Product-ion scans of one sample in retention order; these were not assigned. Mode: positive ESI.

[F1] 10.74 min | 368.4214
| mass/charge | Rel. Int. |
| :--- | :--- |
| 368.419 | 100 |
| 284.344 | 15 |
| 195.056 | 13 |
| 313.935 | 13 |
| 272.148 | 13 |
| 144.127 | 12 |
| 282.314 | 12 |
| 226.091 | 11 |
| 101.047 | 11 |
| 218.130 | 11 |
| 251.090 | 11 |
| 160.026 | 11 |
| 189.101 | 10 |
| 271.158 | 10 |
| 312.176 | 10 |
| 147.083 | 10 |
| 196.801 | 10 |
| 327.178 | 10 |
| 111.065 | 9 |
| 230.244 | 9 |
| 233.061 | 9 |
| 82.928 | 9 |

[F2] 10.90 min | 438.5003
| mass/charge | Rel. Int. |
| :--- | :--- |
| 438.499 | 100 |
| 213.080 | 7 |
| 253.240 | 6 |
| 134.985 | 6 |
| 303.997 | 5 |
| 176.058 | 5 |
| 186.208 | 5 |
| 213.135 | 5 |
| 249.066 | 5 |
| 242.274 | 5 |
| 277.880 | 5 |
| 317.198 | 5 |
| 311.800 | 5 |
| 104.984 | 4 |
| 303.218 | 4 |
| 214.251 | 4 |
| 243.183 | 4 |
| 268.301 | 4 |
| 270.304 | 4 |
| 336.357 | 4 |
| 369.179 | 4 |
| 371.187 | 4 |

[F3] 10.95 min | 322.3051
| mass/charge | Rel. Int. |
| :--- | :--- |
| 322.302 | 100 |
| 293.129 | 12 |
| 197.071 | 10 |
| 294.117 | 10 |
| 110.048 | 9 |
| 278.188 | 9 |
| 163.091 | 9 |
| 145.059 | 9 |
| 80.926 | 9 |
| 124.065 | 9 |
| 155.068 | 9 |
| 111.050 | 8 |
| 230.228 | 8 |
| 214.119 | 8 |
| 114.058 | 8 |
| 98.045 | 7 |
| 185.085 | 7 |
| 264.139 | 7 |
| 320.156 | 7 |
| 197.091 | 7 |
| 254.101 | 7 |
| 212.091 | 7 |

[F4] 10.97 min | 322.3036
| mass/charge | Rel. Int. |
| :--- | :--- |
| 322.304 | 100 |
| 213.132 | 12 |
| 110.042 | 9 |
| 122.080 | 9 |
| 213.103 | 8 |
| 320.165 | 8 |
| 134.083 | 8 |
| 187.055 | 8 |
| 260.225 | 7 |
| 126.118 | 7 |
| 223.093 | 6 |
| 236.102 | 6 |
| 319.162 | 6 |

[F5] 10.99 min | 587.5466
| mass/charge | Rel. Int. |
| :--- | :--- |
| 587.548 | 100 |
| 184.883 | 11 |
| 245.069 | 9 |
| 158.949 | 9 |
| 124.079 | 9 |
| 213.916 | 9 |
| 413.312 | 9 |
| 162.039 | 8 |
| 447.322 | 8 |
| 97.046 | 8 |
| 456.917 | 8 |
| 233.079 | 8 |
| 102.995 | 8 |
| 284.279 | 8 |
| 358.197 | 8 |
| 571.446 | 8 |
| 255.046 | 7 |
| 176.955 | 7 |
| 230.026 | 7 |
| 222.868 | 7 |
| 280.994 | 7 |
| 218.908 | 7 |

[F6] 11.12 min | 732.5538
| mass/charge | Rel. Int. |
| :--- | :--- |
| 184.063 | 100 |
| 176.053 | 20 |
| 469.328 | 17 |
| 340.156 | 15 |
| 218.906 | 15 |
| 165.160 | 15 |
| 362.924 | 14 |
| 395.883 | 14 |
| 158.951 | 13 |
| 417.871 | 13 |
| 186.118 | 13 |
| 336.923 | 13 |
| 465.224 | 13 |
| 532.369 | 13 |
| 260.810 | 13 |
| 550.496 | 13 |
| 168.028 | 13 |
| 360.923 | 13 |
| 196.855 | 12 |
| 292.290 | 12 |
| 317.198 | 12 |
| 665.478 | 12 |

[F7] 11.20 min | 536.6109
| mass/charge | Rel. Int. |
| :--- | :--- |
| 282.270 | 100 |
| 536.604 | 42 |
| 299.298 | 28 |
| 281.288 | 27 |
| 283.277 | 24 |
| 216.913 | 19 |
| 295.892 | 17 |
| 75.093 | 13 |
| 300.296 | 13 |
| 194.033 | 12 |
| 534.302 | 12 |
| 413.190 | 12 |
| 371.162 | 12 |
| 282.168 | 12 |
| 284.071 | 12 |
| 414.184 | 11 |
| 147.010 | 11 |
| 270.302 | 11 |
| 176.054 | 11 |
| 254.244 | 10 |
| 369.752 | 10 |
| 327.311 | 10 |

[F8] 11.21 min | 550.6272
| mass/charge | Rel. Int. |
| :--- | :--- |
| 550.622 | 100 |
| 298.349 | 21 |
| 282.303 | 15 |
| 548.375 | 15 |
| 340.882 | 15 |
| 91.044 | 14 |
| 299.174 | 14 |
| 458.831 | 14 |
| 82.922 | 14 |
| 147.991 | 14 |
| 176.052 | 13 |
| 288.944 | 13 |
| 256.256 | 13 |
| 135.119 | 13 |
| 216.910 | 13 |
| 547.328 | 12 |
| 244.842 | 12 |
| 270.324 | 12 |
| 196.856 | 12 |
| 214.105 | 12 |
| 197.124 | 12 |
| 150.963 | 11 |

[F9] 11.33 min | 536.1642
| mass/charge | Rel. Int. |
| :--- | :--- |
| 282.271 | 100 |
| 299.053 | 50 |
| 149.032 | 38 |
| 299.301 | 28 |
| 281.046 | 28 |
| 167.043 | 26 |
| 281.289 | 25 |
| 283.275 | 21 |
| 225.029 | 20 |
| 415.033 | 19 |
| 300.056 | 18 |
| 147.053 | 18 |
| 283.044 | 17 |
| 344.971 | 14 |
| 173.005 | 13 |
| 264.255 | 13 |
| 163.999 | 12 |
| 270.225 | 12 |
| 308.006 | 12 |
| 359.019 | 12 |
| 82.927 | 12 |
| 134.987 | 12 |

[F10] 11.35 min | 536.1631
| mass/charge | Rel. Int. |
| :--- | :--- |
| 299.057 | 100 |
| 282.273 | 49 |
| 167.042 | 48 |
| 415.031 | 47 |
| 262.246 | 43 |
| 299.298 | 39 |
| 281.284 | 37 |
| 283.274 | 32 |
| 239.086 | 30 |
| 504.106 | 27 |
| 300.056 | 26 |
| 300.300 | 25 |
| 280.256 | 25 |
| 492.552 | 22 |
| 416.032 | 22 |
| 417.029 | 21 |
| 301.050 | 20 |
| 533.469 | 19 |
| 221.076 | 18 |
| 149.033 | 18 |
| 90.964 | 18 |
| 503.103 | 17 |

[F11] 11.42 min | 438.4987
| mass/charge | Rel. Int. |
| :--- | :--- |
| 438.499 | 100 |
| 214.247 | 11 |
| 176.052 | 10 |
| 146.999 | 10 |
| 208.014 | 7 |
| 149.122 | 6 |
| 103.991 | 6 |
| 339.979 | 6 |
| 254.129 | 5 |
| 263.080 | 5 |
| 420.095 | 5 |
| 394.182 | 5 |
| 134.069 | 5 |
| 227.137 | 5 |
| 242.278 | 5 |
| 80.928 | 5 |
| 325.166 | 5 |
| 360.117 | 5 |
| 134.987 | 5 |
| 215.121 | 5 |
| 292.203 | 5 |
| 277.962 | 4 |

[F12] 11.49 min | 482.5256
| mass/charge | Rel. Int. |
| :--- | :--- |
| 482.525 | 100 |
| 480.511 | 48 |
| 337.096 | 40 |
| 134.005 | 20 |
| 216.912 | 19 |
| 338.141 | 16 |
| 109.083 | 15 |
| 345.082 | 15 |
| 111.029 | 15 |
| 221.155 | 14 |
| 162.989 | 13 |
| 147.003 | 13 |
| 283.244 | 13 |
| 338.103 | 13 |
| 168.892 | 13 |
| 124.067 | 12 |
| 160.018 | 12 |
| 162.036 | 12 |
| 230.243 | 11 |
| 205.815 | 11 |
| 210.147 | 11 |
| 208.879 | 11 |

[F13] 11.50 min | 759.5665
| mass/charge | Rel. Int. |
| :--- | :--- |
| 184.062 | 100 |
| 216.910 | 19 |
| 185.065 | 13 |
| 759.578 | 12 |
| 90.958 | 12 |
| 206.088 | 11 |
| 125.075 | 11 |
| 700.483 | 11 |
| 413.860 | 10 |
| 436.066 | 10 |
| 206.874 | 10 |
| 324.149 | 9 |
| 67.043 | 9 |
| 226.966 | 9 |
| 240.842 | 9 |
| 128.935 | 9 |
| 253.882 | 9 |
| 429.280 | 9 |
| 184.105 | 9 |
| 397.001 | 9 |
| 499.481 | 9 |
| 267.087 | 9 |

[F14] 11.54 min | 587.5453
| mass/charge | Rel. Int. |
| :--- | :--- |
| 587.546 | 100 |
| 274.915 | 12 |
| 80.940 | 12 |
| 325.156 | 12 |
| 283.253 | 11 |
| 223.910 | 11 |
| 344.200 | 11 |
| 162.985 | 11 |
| 585.523 | 11 |
| 270.000 | 11 |
| 226.939 | 10 |
| 227.111 | 10 |
| 378.867 | 10 |
| 147.995 | 10 |
| 151.993 | 10 |
| 267.032 | 10 |
| 296.299 | 10 |
| 236.878 | 9 |
| 268.291 | 9 |
| 312.098 | 9 |
| 341.238 | 9 |
| 337.970 | 9 |

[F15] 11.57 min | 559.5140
| mass/charge | Rel. Int. |
| :--- | :--- |
| 559.515 | 100 |
| 216.911 | 29 |
| 162.987 | 23 |
| 274.912 | 17 |
| 103.992 | 16 |
| 107.068 | 16 |
| 90.957 | 14 |
| 229.186 | 14 |
| 327.063 | 13 |
| 459.035 | 13 |
| 557.452 | 13 |
| 264.265 | 12 |
| 208.881 | 12 |
| 352.907 | 12 |
| 213.910 | 12 |
| 370.949 | 12 |
| 227.938 | 11 |
| 195.995 | 11 |
| 398.299 | 11 |
| 166.085 | 11 |
| 168.903 | 11 |
| 471.241 | 11 |

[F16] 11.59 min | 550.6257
| mass/charge | Rel. Int. |
| :--- | :--- |
| 550.628 | 100 |
| 218.912 | 16 |
| 254.967 | 14 |
| 176.049 | 14 |
| 295.886 | 13 |
| 147.884 | 13 |
| 226.951 | 13 |
| 190.007 | 12 |
| 210.144 | 12 |
| 162.038 | 12 |
| 210.871 | 12 |
| 248.119 | 12 |
| 257.105 | 11 |
| 264.311 | 11 |
| 210.993 | 11 |
| 534.554 | 11 |
| 266.284 | 11 |
| 254.280 | 11 |
| 296.249 | 11 |
| 346.170 | 11 |
| 107.952 | 10 |
| 170.016 | 10 |

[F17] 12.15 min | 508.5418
| mass/charge | Rel. Int. |
| :--- | :--- |
| 508.541 | 100 |
| 284.285 | 12 |
| 256.254 | 9 |
| 182.143 | 9 |
| 138.891 | 7 |
| 206.880 | 6 |
| 282.272 | 6 |
| 165.008 | 5 |
| 506.564 | 5 |
| 245.252 | 5 |
| 504.572 | 5 |
| 237.205 | 5 |
| 226.245 | 5 |
| 134.984 | 5 |
| 287.286 | 5 |
| 272.934 | 5 |
| 133.069 | 4 |
| 217.073 | 4 |
| 357.128 | 4 |
| 243.182 | 4 |
| 128.060 | 4 |
| 137.013 | 4 |

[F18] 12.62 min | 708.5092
| mass/charge | Rel. Int. |
| :--- | :--- |
| 663.451 | 100 |
| 551.325 | 68 |
| 552.328 | 51 |
| 495.260 | 50 |
| 607.386 | 44 |
| 608.388 | 34 |
| 496.268 | 33 |
| 216.914 | 29 |
| 664.455 | 22 |
| 439.206 | 21 |
| 184.064 | 20 |
| 609.391 | 20 |
| 553.330 | 17 |
| 665.484 | 16 |
| 101.046 | 15 |
| 217.982 | 15 |
| 218.917 | 15 |
| 85.015 | 14 |
| 421.148 | 14 |
| 134.985 | 14 |
| 506.861 | 14 |
| 199.981 | 13 |

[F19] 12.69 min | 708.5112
| mass/charge | Rel. Int. |
| :--- | :--- |
| 607.391 | 100 |
| 663.453 | 71 |
| 551.328 | 61 |
| 495.267 | 55 |
| 664.455 | 33 |
| 496.266 | 30 |
| 608.394 | 22 |
| 552.332 | 16 |
| 216.910 | 12 |
| 288.333 | 7 |
| 220.066 | 7 |
| 708.510 | 7 |
| 176.057 | 6 |
| 260.158 | 6 |
| 206.881 | 6 |
| 569.344 | 6 |
| 87.028 | 6 |
| 210.038 | 6 |
| 610.402 | 6 |
| 665.456 | 6 |
| 226.943 | 5 |
| 123.100 | 5 |

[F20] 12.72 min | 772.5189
| mass/charge | Rel. Int. |
| :--- | :--- |
| 110.056 | 100 |
| 111.075 | 27 |
| 287.982 | 20 |
| 184.061 | 18 |
| 507.158 | 18 |
| 427.138 | 17 |
| 260.835 | 16 |
| 134.986 | 16 |
| 226.945 | 16 |
| 607.393 | 15 |
| 111.061 | 15 |
| 308.806 | 15 |
| 213.919 | 14 |
| 216.907 | 14 |
| 217.907 | 14 |
| 451.904 | 14 |
| 342.054 | 13 |
| 430.951 | 13 |
| 434.226 | 13 |
| 737.393 | 13 |
| 112.071 | 13 |
| 218.910 | 13 |

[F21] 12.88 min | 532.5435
| mass/charge | Rel. Int. |
| :--- | :--- |
| 532.545 | 100 |
| 226.940 | 29 |
| 158.949 | 28 |
| 146.998 | 23 |
| 121.050 | 13 |
| 278.010 | 12 |
| 294.274 | 12 |
| 190.016 | 12 |
| 200.952 | 12 |
| 206.886 | 12 |
| 388.239 | 11 |
| 530.210 | 11 |
| 283.272 | 11 |
| 111.098 | 11 |
| 170.953 | 11 |
| 300.865 | 11 |
| 348.983 | 11 |
| 242.923 | 10 |
| 209.108 | 10 |
| 216.954 | 10 |
| 217.100 | 10 |
| 223.943 | 10 |

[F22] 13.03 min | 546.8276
| mass/charge | Rel. Int. |
| :--- | :--- |
| 298.339 | 100 |
| 216.914 | 56 |
| 218.918 | 53 |
| 365.270 | 52 |
| 363.968 | 48 |
| 160.021 | 48 |
| 269.184 | 48 |
| 80.929 | 47 |
| 436.257 | 47 |
| 134.989 | 46 |
| 233.012 | 46 |
| 295.089 | 46 |
| 190.005 | 45 |
| 228.999 | 45 |
| 158.957 | 45 |
| 148.923 | 44 |
| 197.208 | 43 |
| 233.045 | 42 |
| 162.037 | 42 |
| 222.253 | 40 |
| 466.519 | 40 |
| 291.039 | 39 |

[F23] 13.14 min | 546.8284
| mass/charge | Rel. Int. |
| :--- | :--- |
| 359.160 | 100 |
| 161.011 | 92 |
| 206.883 | 87 |
| 208.874 | 79 |
| 295.896 | 77 |
| 283.261 | 74 |
| 87.955 | 73 |
| 218.914 | 70 |
| 226.943 | 70 |
| 230.150 | 70 |
| 474.206 | 70 |
| 536.591 | 70 |
| 310.913 | 69 |
| 90.957 | 68 |
| 119.987 | 68 |
| 426.809 | 66 |
| 436.253 | 66 |
| 221.132 | 65 |
| 479.829 | 65 |
| 252.870 | 62 |
| 327.825 | 61 |
| 225.111 | 60 |

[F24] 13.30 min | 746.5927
| mass/charge | Rel. Int. |
| :--- | :--- |
| 184.062 | 100 |
| 605.549 | 23 |
| 125.119 | 13 |
| 86.077 | 11 |
| 604.529 | 10 |
| 185.071 | 9 |
| 308.291 | 9 |
| 603.538 | 9 |
| 158.946 | 8 |
| 179.178 | 7 |
| 267.263 | 7 |
| 385.269 | 6 |
| 137.116 | 6 |
| 200.964 | 6 |
| 389.296 | 6 |
| 183.938 | 6 |
| 336.820 | 6 |
| 504.341 | 6 |
| 273.921 | 6 |
| 327.228 | 6 |
| 574.844 | 6 |
| 215.049 | 6 |

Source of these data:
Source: Homo sapiens
Instrument: maXis
Run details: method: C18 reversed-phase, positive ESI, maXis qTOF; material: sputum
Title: Cross Sectional CF Sputum Samples
Keywords: cystic fibrosis, sputum
